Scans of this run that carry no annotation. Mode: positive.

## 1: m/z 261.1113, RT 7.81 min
167.1057  216
174.9484  28
194.8685  203
210.8855  258
217.0996  166
225.1515  180
236.8979  143
237.8841  120
243.1032  198
261.1142  999

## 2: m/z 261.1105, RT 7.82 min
166.9257  82
209.1569  82
225.1513  103
227.1572  101
237.8932  101
243.1681  152
261.1140  999

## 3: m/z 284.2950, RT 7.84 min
83.0849  462
97.0990  575
131.0103  737
137.1022  699
139.1113  599
147.1151  287
153.0865  999
157.1567  674
170.9901  462
177.0078  225
183.1053  462
191.1814  537
210.8854  474
218.8722  936
222.1577  649
236.8702  599
239.8811  487
241.2346  587
242.2872  637
253.9009  674
258.1568  537
261.9008  562
263.0892  737
265.1361  637
265.1859  762

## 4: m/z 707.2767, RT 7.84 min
144.1381  131
197.1226  96
198.1314  130
244.1083  75
280.2958  79
311.1469  102
312.1682  100
332.1282  82
337.1088  181
338.1126  75
341.3423  82
359.0932  82
365.1343  999
366.1371  79
367.1617  79
381.2972  82
391.2085  90
394.1195  73
395.0514  73
513.3090  92
516.8550  139
518.1393  77
562.2061  128
579.8622  80
658.9144  118
667.0887  82
679.9965  79
705.4913  106

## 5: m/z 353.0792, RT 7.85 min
85.0461  556
89.0426  600
97.0424  400
103.0767  452
113.0446  382
121.0700  417
132.9882  513
145.0658  539
152.1045  530
161.0963  556
221.2345  487
235.1299  530
235.9353  573
238.1511  365
240.9570  391
303.2766  443
307.2569  382
311.2701  426
313.2789  426
313.2907  374
313.2997  504
330.9269  417
331.3061  999
332.3134  573
334.3136  504
337.2527  608
350.3033  435
351.2112  877

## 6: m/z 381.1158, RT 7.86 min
87.0505  534
89.0613  505
177.1588  435
178.8828  633
203.1266  703
219.9089  416
233.0799  514
267.1548  376
282.3366  693
297.0945  445
312.1720  297
312.9909  119
313.1316  584
332.6904  614
338.1842  554
338.3416  999
339.1207  564
343.2441  455
347.1924  455
359.1841  366
363.2985  465
379.2093  386
379.3709  119
381.1208  525

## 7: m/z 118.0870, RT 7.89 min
89.9660  104
98.9848  80
118.0881  999

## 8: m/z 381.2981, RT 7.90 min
175.0326  500
189.0082  362
191.1266  491
203.0472  370
205.9524  201
219.9884  48
254.2782  483
254.3131  218
272.9827  451
328.2491  467
328.2743  258
335.2878  370
337.1139  443
338.3331  395
338.3639  354
352.0652  354
358.8638  435
360.9720  330
361.2893  677
363.1961  129
364.1856  105
364.3108  201
365.2106  306
381.2995  999

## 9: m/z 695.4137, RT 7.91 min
101.1003  191
116.0486  144
245.1220  211
253.1479  168
256.1869  231
261.1198  181
265.1473  188
284.8238  168
321.0819  158
337.0409  245
337.1057  999
337.2088  158
338.1122  825
339.1078  329
351.1632  178
365.1356  466
369.1377  198
371.1570  171
378.2920  181
381.3169  215
401.7732  171
494.3336  194
496.2227  137
567.7253  255
635.0353  241
649.8939  148
655.0732  137
670.5234  198

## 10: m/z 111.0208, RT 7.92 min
88.0026  575
97.0089  424
97.9601  474
98.0101  467
98.9669  266
100.0138  345
101.0102  424
101.9755  532
106.0143  460
109.0215  999
109.0664  72
111.0198  568

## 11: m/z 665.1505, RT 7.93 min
101.0922  262
107.9710  281
115.0763  424
117.0925  999
157.0869  318
159.1366  262
166.1305  447
175.1322  635
195.1515  327
204.1577  272
215.1531  249
229.1479  322
233.1789  561
233.2014  345
261.1292  276
291.2118  295
291.2639  258
306.8524  295
319.7401  249
320.9534  249
337.1041  774
351.2205  304
353.0877  879
365.1481  414
381.1263  249
492.3594  253
598.1171  281
663.4789  456

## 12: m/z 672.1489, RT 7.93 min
81.0313  532
87.0448  312
101.0968  481
108.0883  999
115.0761  522
117.0907  857
137.1022  302
157.1243  403
163.0742  435
164.0819  321
166.1316  527
173.1178  458
175.1333  765
204.1518  335
213.2649  362
224.1684  307
232.8429  321
233.1726  660
244.1652  321
253.8407  302
256.1516  316
291.2223  376
337.1043  417
349.2526  312
482.8649  330
540.9091  312
564.3746  472
670.4523  463

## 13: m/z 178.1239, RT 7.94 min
103.0424  331
119.0466  296
135.9296  192
137.9230  302
160.9476  349
178.1222  999

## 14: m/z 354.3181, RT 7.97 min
91.0534  418
97.0600  504
99.0665  555
113.0792  555
114.0784  452
118.0703  640
151.9353  393
160.0987  410
171.1619  444
203.1266  410
218.9695  359
271.2448  410
277.2427  341
279.2322  384
285.8581  367
293.2898  435
297.1356  367
312.1404  418
313.1070  435
313.2985  632
321.2032  606
331.3037  828
332.3122  572
333.3162  461
337.2418  376
349.3107  521
352.3676  359
354.3196  999

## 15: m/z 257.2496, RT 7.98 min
97.0698  999
98.0673  559
99.1173  906
103.0726  666
128.0984  440
139.0130  640
150.0862  506
160.9676  599
163.0783  853
171.9769  586
178.9758  546
212.8822  559
217.9852  386
221.9743  400
233.9061  666
235.8925  506
239.1522  932
239.2445  613
255.0905  853

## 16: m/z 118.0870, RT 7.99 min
116.9714  86
117.9624  114
118.0867  999
118.1309  180

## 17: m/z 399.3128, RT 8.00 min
101.0724  328
140.0109  246
149.0603  143
201.0046  201
213.0535  262
263.1155  266
336.3992  188
337.0996  250
339.7399  102
343.1376  168
358.1528  168
363.2798  197
375.2973  111
376.7120  282
379.0305  184
396.2423  86
397.2282  209
397.2916  176
399.3117  999

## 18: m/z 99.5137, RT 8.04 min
88.0036  999
97.0103  900
97.0267  234
98.0064  826

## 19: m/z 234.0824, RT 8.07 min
105.0647  999
138.1031  822
188.9868  774
197.1819  757
199.9270  693
217.1503  838

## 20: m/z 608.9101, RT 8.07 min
87.0457  382
101.0985  348
115.0744  325
117.0920  360
145.0925  314
172.1233  325
215.1452  314
229.1397  445
233.0846  360
250.9299  365
251.1662  320
261.1205  325
261.7055  308
267.1249  348
267.1717  348
287.1879  382
291.1256  320
291.2141  297
297.2254  314
323.1557  314
337.1065  999
360.2142  354
430.2862  331
451.7842  371
457.3022  360
588.3970  411
606.3881  337
608.9130  953

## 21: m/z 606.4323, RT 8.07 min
87.0479  678
97.0641  321
117.0941  362
145.0853  287
149.0581  316
157.1229  339
189.1344  459
203.1311  287
223.1759  327
229.1384  678
250.0176  287
255.1006  362
267.0158  293
267.1595  999
283.2733  310
293.1475  419
319.2261  390
337.1060  787
338.1448  327
342.7332  304
349.2595  350
365.1333  545
366.1400  557
399.2427  390
411.2610  287
438.9641  316
545.3492  350
606.4238  385

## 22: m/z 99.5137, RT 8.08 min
76.9339  554
88.0065  915
89.0052  999
97.0111  674

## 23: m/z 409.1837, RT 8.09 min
112.1209  52
116.0543  152
118.1115  56
171.8103  44
172.1167  999
173.1217  122
174.1109  50
191.1764  41
196.0667  49
200.0420  47
204.0903  310
205.0949  52
205.1889  40
226.9900  56
280.0269  51
313.1319  46
355.0522  44
392.3583  43

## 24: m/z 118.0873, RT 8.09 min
78.2349  36
118.0882  999

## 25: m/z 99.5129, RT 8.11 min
88.0026  361
90.7482  35
96.0091  408
99.5127  999

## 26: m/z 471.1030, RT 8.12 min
101.0662  245
116.0544  377
117.0959  267
132.1070  228
172.1156  447
175.1324  232
203.0697  285
203.1235  171
209.0735  180
233.0766  175
235.7488  145
251.0834  245
258.8439  180
260.9109  158
261.1085  228
274.1003  228
304.8882  166
309.8929  241
327.2915  237
337.1027  408
337.3217  210
339.0947  184
376.9583  127
400.8490  149
423.2542  259
433.2091  241
469.4402  158
471.1047  999

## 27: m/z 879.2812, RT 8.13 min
127.1529  172
172.1147  214
185.0417  144
217.0819  146
285.0316  146
287.0319  135
311.1259  129
332.9040  146
337.1074  262
349.0836  127
395.2569  129
429.2791  177
471.1019  999
471.8379  141
472.1013  644
472.1618  144
473.0969  729
473.1904  124
474.1123  270
494.1388  118
561.4334  160
600.1900  127
617.4055  138
636.6940  135
769.6670  135
773.5655  138
806.5692  118
877.3984  127

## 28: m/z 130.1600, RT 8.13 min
86.0979  38
97.0041  56
100.0121  56
102.0963  35
111.0239  121
113.0595  44
113.9660  29
118.0230  55
119.0149  56
119.8592  23
119.8941  24
119.9724  39
120.0269  51
130.1607  999

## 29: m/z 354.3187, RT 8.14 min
99.8690  147
101.0405  376
111.0793  488
113.0891  329
137.0863  264
140.9559  206
167.1805  370
174.9382  335
184.8881  329
189.1315  241
205.1633  294
240.1065  259
242.0046  317
265.0151  347
267.0188  188
295.0905  276
296.0952  511
305.2188  206
308.9077  276
313.2974  341
314.2940  288
331.3047  999
331.8285  159
332.3175  411
333.3076  353
333.8594  200
335.2702  264
349.3164  400

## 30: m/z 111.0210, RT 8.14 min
88.0065  789
97.0092  776
98.9642  697
99.0186  815
100.0151  841
101.0505  210
109.0190  999

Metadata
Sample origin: Homo sapiens
Instrument: maXis
Preparation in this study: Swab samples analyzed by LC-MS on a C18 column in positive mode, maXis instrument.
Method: C18 column, positive mode, maXis
Material: skin swab, foot
Data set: Surferbiome London
Tags: surferbiome, american gut
